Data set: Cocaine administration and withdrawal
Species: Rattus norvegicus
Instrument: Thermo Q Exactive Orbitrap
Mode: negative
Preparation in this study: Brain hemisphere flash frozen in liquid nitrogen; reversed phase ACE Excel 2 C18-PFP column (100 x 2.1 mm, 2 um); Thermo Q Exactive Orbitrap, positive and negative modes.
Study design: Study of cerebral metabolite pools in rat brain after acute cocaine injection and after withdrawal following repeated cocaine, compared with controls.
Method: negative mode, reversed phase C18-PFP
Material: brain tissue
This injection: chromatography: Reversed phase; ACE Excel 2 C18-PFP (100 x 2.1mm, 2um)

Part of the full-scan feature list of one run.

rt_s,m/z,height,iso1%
129,682.9,9.8e4,36
129,712.2,5.5e4,-
130,356.2,1.3e6,18
130,722.1,1.6e5,32
130,795.9,4.0e4,48
130,564.8,4.0e5,-
130,395.2,6.0e4,24
130,573.0,4.4e4,-
130,603.8,4.0e4,-
131,208.1,3.4e6,13
131,417.1,7.0e5,30
131,365.1,5.8e5,18
131,207.2,4.0e5,-
131,416.3,3.0e5,-
131,573.9,2.7e5,30
131,648.4,1.0e5,38
131,439.3,5.9e4,25
131,731.1,4.5e4,37
131,560.9,3.9e4,59
131,413.0,1.3e5,25
131,569.9,6.2e4,14
131,643.3,4.0e4,-
131,412.1,2.7e5,-
131,272.1,9.4e4,20
131,411.3,8.4e4,-
131,568.7,8.0e4,-
131,549.3,6.7e4,43
131,638.3,4.0e4,64
132,203.1,2.8e6,22
132,544.1,2.1e5,38
132,427.2,6.9e4,32
132,551.3,4.0e4,43
132,407.0,8.6e5,27
132,633.3,1.2e5,41
132,429.2,9.4e4,27
132,839.1,4.9e4,55
133,241.2,1.1e5,16
133,222.1,8.3e4,14
133,260.2,4.1e4,17
135,356.1,1.1e5,20
137,249.1,2.0e5,16
137,499.0,5.2e4,28
138,176.0,4.6e4,12
139,194.0,3.7e5,11
143,389.1,5.2e4,25
144,444.2,4.9e4,24
145,269.1,4.7e4,21
147,224.0,4.4e4,-
148,231.1,9.3e4,13
148,261.1,4.1e4,13
152,202.1,9.5e4,11
155,309.1,6.0e4,14
157,414.1,1.9e5,25
158,422.1,6.1e4,-
159,389.1,3.8e5,19
159,755.1,5.0e4,20
161,225.2,6.7e4,14
162,236.1,8.6e4,12
163,446.1,8.8e4,25
164,414.2,2.3e5,24
164,800.9,6.9e4,50
165,187.0,1.1e5,8
167,400.2,4.2e5,23
167,800.9,8.6e4,50
167,823.1,4.8e4,52
167,422.2,4.7e4,-
170,738.9,1.5e5,24
174,820.1,6.5e4,-
174,421.1,5.7e4,37
175,198.1,4.5e6,11
175,200.0,1.4e6,10
175,396.9,7.9e5,28
175,398.9,5.0e5,27
175,419.1,1.1e5,28
175,821.0,8.1e4,46
175,620.1,6.7e4,53
175,818.9,6.7e4,-
175,618.1,6.2e4,48
175,822.9,5.3e4,50
175,181.1,5.1e4,12
175,471.2,5.0e4,31
175,396.2,1.1e5,-
175,922.7,5.7e4,45
175,474.3,4.2e4,33
176,736.1,1.2e5,37
176,443.9,7.8e4,22
176,371.1,7.5e4,20
176,738.0,5.0e4,33
176,360.1,6.0e5,21
176,245.1,2.8e5,17
176,362.1,1.9e5,17
176,898.0,6.0e4,48
176,608.0,5.7e4,29
176,537.1,5.4e4,45
176,991.1,5.1e4,-
176,491.0,4.3e4,35
177,605.9,1.4e5,41
177,720.9,2.7e5,46
177,723.0,1.5e5,41
178,743.1,4.7e4,54
178,745.1,3.9e4,41
180,735.9,6.8e4,40
181,255.1,7.2e5,16
181,750.9,2.9e5,38
181,375.2,6.4e4,24
184,880.2,3.9e4,-
185,265.1,2.7e5,14
185,530.9,4.4e4,24
186,293.1,8.2e4,14
188,226.1,1.4e5,17
188,228.1,5.3e4,-
188,619.4,4.0e4,41
189,242.0,1.1e6,12
189,244.0,1.0e6,9
189,486.8,2.1e5,35
189,484.7,1.3e5,-
189,488.7,1.1e5,27
189,486.1,1.0e5,-
189,509.0,8.7e4,25
189,998.7,5.2e4,24
189,754.0,4.2e4,38
189,507.0,4.0e4,27
189,752.0,3.8e4,53
189,528.2,1.2e5,30
197,337.1,6.9e4,20
207,866.7,5.1e4,31
208,895.2,6.1e5,20
208,597.0,6.2e4,5
208,896.6,5.7e4,10
208,596.4,4.2e4,-
208,895.0,4.3e5,29
208,824.8,7.0e4,23
208,937.2,4.1e4,-
209,329.2,4.7e4,28
212,723.3,1.0e5,4
212,849.6,5.7e4,-
212,964.6,5.2e4,-
212,774.1,1.2e5,13
213,619.1,6.9e4,13
215,748.2,6.6e4,-
216,798.9,1.1e5,9
216,638.9,6.1e4,4
217,451.4,1.5e5,30
217,513.1,8.4e4,51
222,933.7,4.1e4,44
225,257.3,4.2e4,17
226,997.8,4.1e4,80
229,614.9,8.0e4,4
229,869.5,4.0e4,44
230,457.2,7.3e4,27
230,665.6,4.8e4,-
231,665.9,9.7e4,-
231,887.9,5.3e4,-
232,749.1,4.5e4,-
232,762.5,4.1e4,21
233,813.4,4.6e4,-
235,795.5,4.2e4,-
235,596.9,8.6e4,-
235,796.3,5.0e4,9
236,647.8,7.3e4,-
236,863.8,5.8e4,25
237,680.3,9.8e4,-
237,907.2,4.9e4,36
238,731.1,5.4e4,4
238,975.0,5.0e4,37
243,883.6,4.0e4,49
244,158.2,2.6e6,8
245,157.4,5.0e5,-
245,156.3,8.1e4,-
247,509.3,1.2e5,28
247,487.3,9.0e5,27
247,243.2,2.8e5,5
247,975.4,9.9e4,-
247,997.5,6.5e4,46
248,444.3,5.1e4,29
248,283.2,2.2e5,16
249,594.3,4.2e4,32
250,444.3,1.4e5,30
253,446.3,5.9e4,35
255,414.3,4.1e4,32
256,804.1,4.8e4,26
264,285.2,4.4e5,17
264,142.1,4.8e4,-
267,309.2,8.0e4,19
267,444.3,7.9e4,27
267,471.3,7.3e4,29
271,471.3,1.3e5,28
271,493.3,4.5e4,26
272,333.3,1.7e5,27
276,157.1,6.2e4,12
277,335.2,1.3e5,20
279,293.1,5.4e5,19
279,377.0,5.1e4,25
280,311.3,8.7e5,20
280,155.2,7.6e4,-
280,333.3,7.3e4,23
281,243.1,1.9e5,15
282,305.1,5.1e4,27
283,335.3,5.1e4,22
284,422.2,7.5e4,27
